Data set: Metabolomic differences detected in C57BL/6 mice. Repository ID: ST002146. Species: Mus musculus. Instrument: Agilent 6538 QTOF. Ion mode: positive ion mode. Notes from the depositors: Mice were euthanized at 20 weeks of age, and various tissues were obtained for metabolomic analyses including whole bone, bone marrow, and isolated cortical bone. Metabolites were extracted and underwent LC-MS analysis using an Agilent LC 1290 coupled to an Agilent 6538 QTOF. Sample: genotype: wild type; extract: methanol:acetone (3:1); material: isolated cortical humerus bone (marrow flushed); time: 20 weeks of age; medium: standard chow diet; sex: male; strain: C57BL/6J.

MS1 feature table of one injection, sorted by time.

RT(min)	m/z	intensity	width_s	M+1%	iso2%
17.71	305.154	1.4e3	8	-	-
17.71	208.906	1.4e3	5	-	-
17.73	217.097	4.6e3	29	-	-
17.76	220.927	1.9e3	26	-	-
17.78	181.981	6.3e3	227	-	-
17.78	226.948	2.6e3	133	-	-
17.85	285.276	2.7e3	16	-	-
17.85	137.106	1.4e3	14	-	-
17.87	130.922	2.7e3	18	-	-
17.89	205.905	1.3e3	33	-	-
17.96	120.964	4.9e3	15	-	-
17.96	158.972	2.3e3	7	-	-
17.96	149.042	1.8e3	26	-	-
17.96	121.968	1.6e3	26	-	-
17.98	102.053	2.0e3	69	-	-
17.98	105.008	1.2e3	35	-	-
18.03	120.078	1.3e3	31	-	-
18.05	99.998	2.2e3	69	-	-
18.10	217.103	4.2e3	15	-	-
18.12	231.900	1.3e3	7	-	-
18.14	244.910	3.4e3	23	-	-
18.14	138.101	3.3e3	22	-	-
18.14	285.271	2.1e3	16	-	-
18.14	150.929	1.6e3	5	-	-
18.16	110.941	4.2e3	42	-	-
18.16	134.887	2.1e3	15	-	-
18.16	110.067	1.9e3	112	-	-
18.19	214.910	3.3e3	12	-	-
18.23	130.998	2.7e3	14	-	-
18.25	168.951	2.8e3	10	-	-
18.25	143.991	1.3e3	11	-	-
18.28	158.972	2.7e3	31	-	-
18.28	126.965	1.8e3	10	-	-
18.28	198.909	1.8e3	22	-	-
18.32	143.995	1.7e3	41	-	-
18.32	305.154	1.4e3	10	-	-
18.35	168.933	3.4e3	125	-	-
18.35	149.901	2.0e3	29	-	-
18.35	231.900	1.4e3	8	-	-
18.35	245.095	1.4e3	46	-	-
18.35	137.102	1.3e3	11	-	-
18.41	172.856	1.6e3	38	-	-
18.41	191.938	1.6e3	30	-	-
18.44	111.940	2.1e3	42	-	-
18.44	150.912	1.7e3	20	-	-
18.44	290.938	1.4e3	40	-	-
18.46	107.006	2.6e3	72	-	-
18.50	138.994	2.8e3	293	-	-
18.50	120.078	1.3e3	8	-	-
18.53	125.984	2.1e3	117	-	-
18.55	105.008	1.3e3	44	-	-
18.60	192.937	4.4e3	217	-	-
18.62	166.936	4.0e3	180	-	-
18.62	231.249	1.7e3	22	-	-
18.62	198.909	1.4e3	48	-	-
18.64	217.097	4.8e3	59	-	-
18.66	217.103	3.7e3	11	-	-
18.66	201.883	2.2e3	140	-	-
18.69	147.028	2.9e3	97	-	-
18.69	138.101	2.6e3	10	-	-
18.69	217.857	1.3e3	31	-	-
18.71	128.948	3.5e3	87	-	-
18.71	111.943	2.6e3	7	-	-
18.71	126.961	2.1e3	44	-	-
18.71	204.889	1.4e3	19	-	-
18.73	137.962	2.8e3	11	-	-
18.73	149.042	1.7e3	53	-	-
18.75	214.915	3.4e3	114	-	-
18.75	231.900	1.6e3	14	-	-
18.75	210.901	1.2e3	23	-	-
18.78	107.947	7.8e3	189	-	-
18.78	123.962	7.6e3	189	-	-
18.78	230.884	4.9e3	143	-	-
18.78	138.097	2.2e3	18	-	-
18.78	220.932	2.0e3	67	-	-
18.78	208.906	2.0e3	27	-	-
18.78	218.915	1.6e3	14	-	-
18.80	168.951	2.6e3	10	-	-
18.80	102.053	1.8e3	35	-	-
18.80	266.954	1.7e3	61	-	-
18.82	150.123	1.4e3	42	-	-
18.87	168.933	2.9e3	19	-	-
18.87	133.008	2.0e3	19	-	-
18.87	1259.931	1.8e3	244	-	-
18.87	215.083	1.5e3	37	-	-
18.89	136.996	7.0e3	78	-	-
18.89	191.938	1.7e3	30	-	-
18.91	111.940	2.4e3	18	-	-
18.94	108.957	4.5e3	129	-	-
18.96	160.176	1.2e3	22	-	-
18.98	133.924	3.4e3	195	-	-
19.00	285.271	2.2e3	80	-	-
19.00	110.056	1.4e3	12	-	-
19.00	178.903	1.4e3	37	-	-
19.03	172.856	2.3e3	64	-	-
19.03	137.102	1.7e3	10	-	-
19.03	305.148	1.4e3	12	-	-
19.05	156.887	2.4e3	31	-	-
19.07	231.905	1.7e3	23	-	-
19.07	425.210	1.5e3	23	-	-
19.09	149.901	1.9e3	20	-	-
19.12	137.962	2.9e3	37	-	-
19.12	175.915	2.1e3	53	-	-
19.14	246.857	3.2e3	59	-	-
19.14	126.961	2.8e3	5	-	-
19.14	137.106	1.6e3	22	-	-
19.16	158.976	3.2e3	27	-	-
19.19	158.972	3.8e3	14	-	-
19.19	168.951	3.2e3	60	-	-
19.19	99.998	1.6e3	15	-	-
19.19	210.901	1.2e3	12	-	-
19.21	217.103	3.8e3	12	-	-
19.21	121.968	1.5e3	61	-	-
19.23	102.937	3.9e3	165	-	-
19.23	1521.954	1.4e3	290	-	-
19.25	114.088	1.3e3	38	-	-
19.25	297.158	1.2e3	42	-	-
19.28	152.901	1.8e3	86	-	-
19.32	120.964	7.5e3	80	-	-
19.32	301.134	2.5e3	35	-	-
19.34	110.941	5.8e3	101	-	-
19.34	164.992	2.7e3	121	-	-
19.34	149.901	1.8e3	15	-	-
19.37	193.928	2.1e3	11	-	-
19.39	136.927	5.8e3	30	-	-
19.39	142.974	3.0e3	68	-	-
19.39	240.953	2.2e3	136	-	-
19.39	204.889	1.4e3	10	-	-
19.41	191.938	2.0e3	30	-	-
19.41	161.981	1.5e3	15	-	-
19.41	196.913	1.3e3	7	-	-
19.44	226.948	2.4e3	56	-	-
19.44	150.912	2.1e3	18	-	-
19.46	114.955	4.3e3	200	-	-
19.46	178.024	2.2e3	65	-	-
19.46	245.095	1.3e3	8	-	-
19.50	132.899	3.2e3	176	-	-
19.50	158.972	2.6e3	18	-	-
19.50	126.961	1.9e3	18	-	-
19.50	174.947	1.4e3	23	-	-
19.53	217.103	3.8e3	33	-	-
19.53	244.915	3.1e3	109	-	-
19.53	231.905	1.5e3	48	-	-
19.53	137.102	1.4e3	16	-	-
19.55	195.909	3.7e3	180	-	-
19.55	133.008	1.6e3	38	-	-
19.57	125.091	1.7e3	12	-	-
19.59	116.973	4.3e3	113	-	-
19.59	138.097	2.1e3	46	-	-
19.59	297.164	1.6e3	40	-	-
19.62	217.857	1.6e3	29	-	-
19.64	239.234	1.3e3	22	-	-
19.64	276.909	1.2e3	5	-	-
19.66	125.984	2.7e3	22	-	-
19.66	172.861	1.8e3	7	-	-
19.66	204.884	1.7e3	68	-	-
19.69	102.053	3.0e3	15	-	-
19.69	1243.957	2.5e3	188	-	-
19.69	245.095	1.4e3	10	-	-
19.71	220.932	2.0e3	41	-	-
19.73	105.008	1.4e3	49	-	-
19.75	120.964	7.0e3	27	-	-
19.75	111.943	2.3e3	16	-	-
19.78	208.906	1.6e3	30	-	-
19.78	110.067	1.4e3	8	-	-
19.78	425.210	1.3e3	80	-	-
19.84	240.953	1.7e3	10	-	-
19.84	277.210	1.2e3	45	-	-
19.87	210.901	1.7e3	22	-	-
19.89	117.931	4.0e3	192	-	-
19.91	130.922	3.8e3	101	-	-
19.91	204.884	1.3e3	12	-	-
19.93	1221.976	2.1e3	203	-	-
19.93	149.901	2.0e3	67	-	-
19.93	190.927	1.5e3	40	-	-
19.98	138.101	1.9e3	15	-	-
19.98	105.068	1.7e3	15	-	-
20.00	285.276	2.2e3	23	-	-
20.00	152.901	1.6e3	20	-	-
20.03	226.948	2.2e3	35	-	-
20.07	172.861	1.3e3	38	-	-
20.09	137.962	2.8e3	42	-	-
20.09	267.261	1.3e3	33	-	-
20.14	120.964	5.6e3	52	-	-
20.14	110.067	1.5e3	12	-	-
20.16	136.927	5.9e3	18	-	-
20.18	126.961	1.9e3	19	-	-
20.18	178.024	1.7e3	50	-	-
20.18	116.102	1.3e3	7	-	-
20.21	217.097	4.3e3	71	-	-
20.21	245.095	1.7e3	20	-	-
20.21	217.954	1.3e3	16	-	-
20.21	110.056	1.2e3	19	-	-
20.23	161.977	1.9e3	31	-	-
20.25	176.926	5.3e3	187	-	-
20.25	168.933	2.3e3	20	-	-
20.28	204.884	1.2e3	38	-	-
20.30	267.113	1.5e3	33	-	-
20.30	239.234	1.4e3	46	-	-
20.32	109.099	1.4e3	44	-	-
